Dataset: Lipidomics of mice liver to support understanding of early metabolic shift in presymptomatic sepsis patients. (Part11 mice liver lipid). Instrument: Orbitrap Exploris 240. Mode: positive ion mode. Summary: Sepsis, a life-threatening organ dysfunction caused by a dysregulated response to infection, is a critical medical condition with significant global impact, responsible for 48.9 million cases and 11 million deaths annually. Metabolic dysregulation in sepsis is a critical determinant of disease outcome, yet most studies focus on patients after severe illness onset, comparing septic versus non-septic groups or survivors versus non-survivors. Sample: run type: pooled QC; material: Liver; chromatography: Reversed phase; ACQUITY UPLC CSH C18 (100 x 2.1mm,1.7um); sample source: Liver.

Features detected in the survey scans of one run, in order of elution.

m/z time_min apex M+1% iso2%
896.301 9.78 3.9e5 - -
911.215 9.78 3.7e5 - -
512.416 9.78 3.1e5 - -
890.282 9.79 2.6e6 84 74
962.539 9.79 4.4e5 - -
868.652 9.79 3.6e5 - -
1194.221 9.79 3.5e5 - -
895.098 9.79 3.1e5 - -
952.299 9.79 3.0e5 - -
818.568 9.80 2.0e6 60 -
224.128 9.80 1.1e6 - -
862.251 9.80 7.8e5 - -
863.252 9.80 7.0e5 73 -
371.241 9.80 4.7e5 - -
921.203 9.81 2.4e6 - -
901.136 9.82 2.3e6 52 34
900.141 9.82 2.1e6 - -
879.158 9.82 1.7e6 59 -
908.200 9.82 6.4e5 88 103
603.439 9.82 6.0e5 49 -
1196.220 9.82 3.2e5 - -
899.140 9.83 2.1e6 - -
1086.247 9.85 5.2e5 106 102
912.212 9.85 3.3e5 49 -
852.249 9.86 1.3e6 - -
582.509 9.86 9.2e5 - -
1100.266 9.87 1.0e6 - -
1065.132 9.87 3.7e5 82 91
1047.202 9.88 2.6e6 - -
1072.234 9.88 1.6e6 102 89
587.465 9.88 6.8e5 39 -
1071.216 9.88 3.3e5 - -
878.283 9.89 5.3e5 80 69
815.214 9.90 2.0e6 81 67
1101.265 9.90 1.1e6 88 58
854.249 9.90 3.1e5 - -
936.303 9.92 5.4e5 - -
1032.276 9.97 1.1e6 63 33
937.305 9.97 5.2e5 - -
1008.203 9.98 3.1e5 64 -
